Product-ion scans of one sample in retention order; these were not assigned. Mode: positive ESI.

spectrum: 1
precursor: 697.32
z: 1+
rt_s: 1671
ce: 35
peak_list:
  240.99: 29
  265.30: 41
  269.29: 86
  283.27: 39
  307.28: 27
  325.31: 37
  371.38: 32
  375.25: 37
  389.25: 36
  393.30: 25
  413.35: 79
  431.26: 999
  449.34: 107
  532.40: 21
  560.33: 23
  611.22: 126
  635.32: 25
  653.29: 264
  669.21: 21
  679.18: 211
  687.79: 45

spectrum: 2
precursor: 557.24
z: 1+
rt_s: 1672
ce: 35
peak_list:
  394.24: 152
  420.18: 999
  539.33: 25

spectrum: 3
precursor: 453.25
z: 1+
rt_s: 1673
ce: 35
peak_list:
  151.18: 103
  161.21: 42
  179.11: 198
  181.21: 41
  189.15: 452
  190.26: 47
  197.08: 774
  198.08: 60
  207.15: 999
  208.17: 112
  213.13: 38
  231.19: 42
  235.10: 39
  255.24: 40
  273.21: 905
  274.28: 146
  285.26: 35
  287.24: 40
  291.12: 921
  292.21: 96
  303.22: 56
  304.48: 63
  305.25: 161
  359.15: 43
  365.18: 55
  369.22: 216
  370.24: 38
  407.29: 47
  408.34: 57
  417.15: 73
  433.13: 104
  434.33: 234
  435.27: 566
  436.24: 127
  443.03: 79
  444.29: 51

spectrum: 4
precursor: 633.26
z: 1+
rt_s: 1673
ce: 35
peak_list:
  396.19: 151
  466.18: 26
  496.22: 28
  605.28: 24
  615.16: 999

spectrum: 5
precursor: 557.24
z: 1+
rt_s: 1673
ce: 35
peak_list:
  394.22: 154
  420.21: 999

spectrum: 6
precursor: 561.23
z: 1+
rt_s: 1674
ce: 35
peak_list:
  397.22: 135
  423.13: 999
  543.21: 38

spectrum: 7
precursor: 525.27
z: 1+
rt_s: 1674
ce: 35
peak_list:
  157.12: 20
  159.08: 29
  165.15: 51
  171.22: 28
  175.16: 30
  179.24: 36
  185.24: 87
  193.20: 29
  199.25: 63
  201.23: 103
  203.20: 28
  212.94: 22
  241.30: 102
  257.19: 22
  259.18: 999
  261.25: 23
  277.21: 131
  283.18: 28
  301.33: 33
  377.21: 43
  387.25: 40
  395.36: 36
  463.27: 26
  479.02: 27
  481.29: 83
  489.35: 48
  506.32: 49
  507.22: 209
  515.95: 30

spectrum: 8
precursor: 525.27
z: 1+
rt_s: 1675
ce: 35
peak_list:
  159.16: 31
  165.04: 35
  171.19: 54
  175.17: 21
  179.14: 27
  185.14: 69
  189.20: 21
  193.21: 26
  199.21: 46
  201.25: 85
  203.22: 21
  217.28: 21
  231.13: 24
  241.23: 127
  259.17: 999
  261.18: 25
  276.67: 34
  277.27: 95
  283.19: 24
  377.21: 39
  387.13: 33
  395.23: 35
  465.21: 26
  480.37: 24
  481.38: 70
  489.11: 59
  506.65: 76
  507.39: 180
  516.11: 34

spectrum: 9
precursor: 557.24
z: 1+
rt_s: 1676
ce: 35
peak_list:
  394.25: 159
  420.22: 999
  539.17: 38

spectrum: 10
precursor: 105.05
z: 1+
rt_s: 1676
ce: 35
peak_list:
  86.98: 999

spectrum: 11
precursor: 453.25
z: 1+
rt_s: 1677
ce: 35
peak_list:
  135.19: 24
  149.07: 57
  151.12: 62
  179.17: 118
  189.24: 241
  197.20: 438
  207.12: 581
  209.15: 30
  217.18: 33
  249.36: 25
  255.25: 29
  259.31: 25
  269.42: 32
  273.13: 538
  277.43: 34
  287.33: 100
  289.10: 67
  290.19: 71
  291.23: 352
  305.14: 236
  307.24: 23
  313.21: 23
  317.21: 23
  323.30: 46
  343.14: 26
  359.16: 22
  365.28: 34
  369.16: 136
  393.22: 29
  399.13: 22
  407.27: 37
  411.31: 37
  417.19: 79
  425.19: 140
  435.22: 999
  444.10: 86

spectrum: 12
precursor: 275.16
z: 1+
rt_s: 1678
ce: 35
peak_list:
  85.01: 21
  103.08: 26
  115.16: 48
  126.84: 96
  131.06: 301
  149.06: 999
  256.98: 142

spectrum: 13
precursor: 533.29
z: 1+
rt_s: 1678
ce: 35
peak_list:
  338.94: 35
  367.20: 27
  385.16: 372
  403.18: 32
  487.14: 165
  488.25: 24
  497.15: 36
  515.14: 999

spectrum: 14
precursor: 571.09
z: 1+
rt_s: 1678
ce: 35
peak_list:
  271.08: 44
  283.21: 46
  286.10: 32
  287.11: 85
  393.09: 282
  394.16: 43
  405.09: 122
  417.15: 20
  419.10: 999
  420.14: 218
  433.29: 31
  435.06: 177
  436.17: 33
  437.11: 36
  445.20: 71
  483.23: 29
  511.10: 92
  529.07: 87
  543.17: 71
  552.41: 39
  553.19: 115
  571.23: 67

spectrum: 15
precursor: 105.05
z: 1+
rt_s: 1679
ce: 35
peak_list:
  86.99: 999

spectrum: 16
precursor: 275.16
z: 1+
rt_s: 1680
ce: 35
peak_list:
  85.02: 27
  103.13: 30
  115.20: 25
  126.92: 85
  131.07: 326
  132.14: 21
  148.24: 61
  149.06: 999
  150.16: 45
  256.96: 121
  258.02: 23

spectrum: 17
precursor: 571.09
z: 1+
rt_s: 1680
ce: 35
peak_list:
  271.06: 56
  283.21: 50
  286.05: 32
  287.14: 77
  323.13: 24
  377.17: 23
  393.11: 290
  394.21: 57
  405.04: 152
  406.16: 21
  419.12: 999
  420.17: 207
  433.08: 37
  435.17: 169
  436.25: 37
  437.22: 35
  445.13: 67
  483.16: 36
  511.04: 95
  512.16: 24
  515.16: 31
  525.14: 27
  529.11: 100
  530.25: 28
  543.14: 101
  552.45: 53
  553.19: 133
  571.19: 79

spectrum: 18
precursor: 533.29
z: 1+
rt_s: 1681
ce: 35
peak_list:
  237.20: 20
  338.96: 33
  366.98: 28
  385.19: 391
  403.15: 29
  487.16: 160
  488.23: 47
  497.12: 52
  515.15: 999

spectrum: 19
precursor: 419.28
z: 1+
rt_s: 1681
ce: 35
peak_list:
  383.21: 30
  401.22: 999

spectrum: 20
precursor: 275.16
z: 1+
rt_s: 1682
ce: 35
peak_list:
  85.00: 36
  103.14: 28
  115.12: 22
  126.81: 91
  131.04: 315
  148.26: 58
  149.07: 999
  150.04: 53
  256.30: 32
  257.04: 103

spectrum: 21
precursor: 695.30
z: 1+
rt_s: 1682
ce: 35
peak_list:
  223.26: 21
  225.21: 37
  239.17: 37
  241.15: 62
  253.08: 47
  267.27: 46
  281.14: 287
  285.17: 27
  299.25: 72
  305.32: 28
  309.07: 33
  323.20: 61
  341.11: 66
  411.19: 70
  428.56: 53
  429.19: 999
  447.27: 488
  511.35: 24
  529.28: 22
  546.55: 44
  547.34: 108
  553.15: 26
  557.32: 39
  565.08: 21
  571.12: 98
  589.18: 213
  633.03: 43
  649.35: 23
  651.30: 97
  659.21: 59
  667.26: 48
  672.84: 23
  676.46: 89
  677.09: 536
  685.81: 96

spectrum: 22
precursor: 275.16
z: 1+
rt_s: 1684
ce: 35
peak_list:
  85.09: 24
  103.12: 31
  115.21: 55
  126.84: 104
  130.24: 22
  131.03: 325
  148.36: 65
  149.01: 999
  150.15: 56
  256.46: 53
  257.15: 104
  258.17: 22

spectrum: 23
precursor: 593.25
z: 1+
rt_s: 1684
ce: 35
peak_list:
  560.32: 58
  561.25: 999
  575.30: 30

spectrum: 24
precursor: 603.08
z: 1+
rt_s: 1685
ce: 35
peak_list:
  425.21: 42
  466.25: 31
  559.24: 163
  575.16: 22
  585.08: 999

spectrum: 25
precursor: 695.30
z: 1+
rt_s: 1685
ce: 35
peak_list:
  221.08: 28
  241.11: 46
  253.30: 34
  267.14: 46
  277.25: 35
  281.32: 216
  305.17: 51
  309.16: 58
  323.26: 89
  341.26: 126
  391.10: 29
  411.11: 51
  429.17: 999
  447.24: 579
  491.06: 33
  494.56: 39
  533.27: 40
  547.43: 109
  553.20: 65
  557.46: 30
  565.11: 31
  571.28: 93
  589.12: 230
  605.36: 53
  607.23: 26
  609.26: 65
  641.05: 42
  651.22: 136
  655.13: 39
  659.40: 77
  663.18: 60
  676.58: 41
  677.29: 721
  678.22: 28
  686.11: 220
  686.95: 35

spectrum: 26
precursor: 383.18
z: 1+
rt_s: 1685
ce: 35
peak_list:
  121.14: 37
  131.02: 59
  139.17: 23
  149.12: 56
  175.20: 24
  189.24: 67
  191.18: 27
  199.22: 38
  207.14: 27
  217.20: 488
  235.12: 389
  245.24: 167
  253.19: 56
  319.14: 191
  337.11: 412
  347.12: 99
  352.25: 20
  365.12: 999
  374.17: 21

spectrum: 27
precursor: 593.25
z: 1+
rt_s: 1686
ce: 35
peak_list:
  559.42: 72
  560.46: 341
  561.30: 999
  562.23: 312
  574.43: 27
  575.25: 28

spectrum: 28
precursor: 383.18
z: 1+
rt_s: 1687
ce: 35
peak_list:
  121.06: 45
  131.12: 58
  148.99: 67
  189.21: 72
  191.20: 48
  199.23: 54
  207.18: 20
  217.13: 516
  227.09: 22
  235.11: 407
  245.24: 196
  253.07: 52
  269.21: 20
  301.13: 21
  319.18: 212
  337.15: 452
  347.25: 105
  365.09: 999
  373.88: 26

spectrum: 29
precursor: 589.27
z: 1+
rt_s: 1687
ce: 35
peak_list:
  557.28: 999
  571.13: 29

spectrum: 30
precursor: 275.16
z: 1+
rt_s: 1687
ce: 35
peak_list:
  84.98: 29
  103.03: 28
  115.13: 128
  127.00: 79
  131.05: 319
  149.01: 999
  257.01: 171

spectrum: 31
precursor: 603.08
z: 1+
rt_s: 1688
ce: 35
peak_list:
  425.17: 41
  466.19: 61
  557.08: 21
  559.24: 207
  585.08: 999

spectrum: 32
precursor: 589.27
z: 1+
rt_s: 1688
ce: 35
peak_list:
  557.29: 999
  558.23: 296
  571.16: 26

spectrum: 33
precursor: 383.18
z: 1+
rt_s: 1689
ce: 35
peak_list:
  121.09: 34
  131.10: 64
  149.16: 74
  189.17: 65
  191.11: 25
  199.23: 47
  217.14: 511
  227.22: 26
  235.16: 452
  245.13: 173
  251.09: 24
  253.06: 58
  301.25: 36
  319.18: 198
  337.14: 460
  347.22: 108
  365.10: 999

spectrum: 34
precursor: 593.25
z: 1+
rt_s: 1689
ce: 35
peak_list:
  561.21: 999
  575.21: 38

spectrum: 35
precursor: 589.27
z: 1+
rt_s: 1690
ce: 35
peak_list:
  558.24: 999
  572.20: 36

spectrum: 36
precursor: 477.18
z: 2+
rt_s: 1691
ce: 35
peak_list:
  253.04: 635
  254.05: 34
  459.23: 45
  698.31: 24
  699.32: 44
  700.44: 218
  701.34: 999
  702.28: 176

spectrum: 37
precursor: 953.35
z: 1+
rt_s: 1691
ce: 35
peak_list:
  699.70: 23
  700.48: 252
  701.30: 999

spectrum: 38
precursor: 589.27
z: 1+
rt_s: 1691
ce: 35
peak_list:
  557.24: 999
  571.23: 38

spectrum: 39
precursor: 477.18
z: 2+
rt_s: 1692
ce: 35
peak_list:
  253.07: 414
  459.18: 54
  701.21: 999
  702.33: 80

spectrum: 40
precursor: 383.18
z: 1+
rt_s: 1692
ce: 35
peak_list:
  121.08: 29
  131.04: 32
  149.17: 40
  189.09: 58
  191.20: 25
  199.09: 30
  217.13: 377
  235.09: 385
  245.09: 129
  253.07: 32
  267.23: 27
  319.27: 163
  337.10: 349
  339.26: 24
  347.01: 82
  361.24: 21
  365.15: 999
  373.99: 50

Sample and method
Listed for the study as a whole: Physcomitrium patens, blank sample
Instrument: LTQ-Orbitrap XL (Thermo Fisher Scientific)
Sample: organism: Physcomitrium patens; strain: Gransden; treatment: 15N treatment; tissue: gametophore
Title: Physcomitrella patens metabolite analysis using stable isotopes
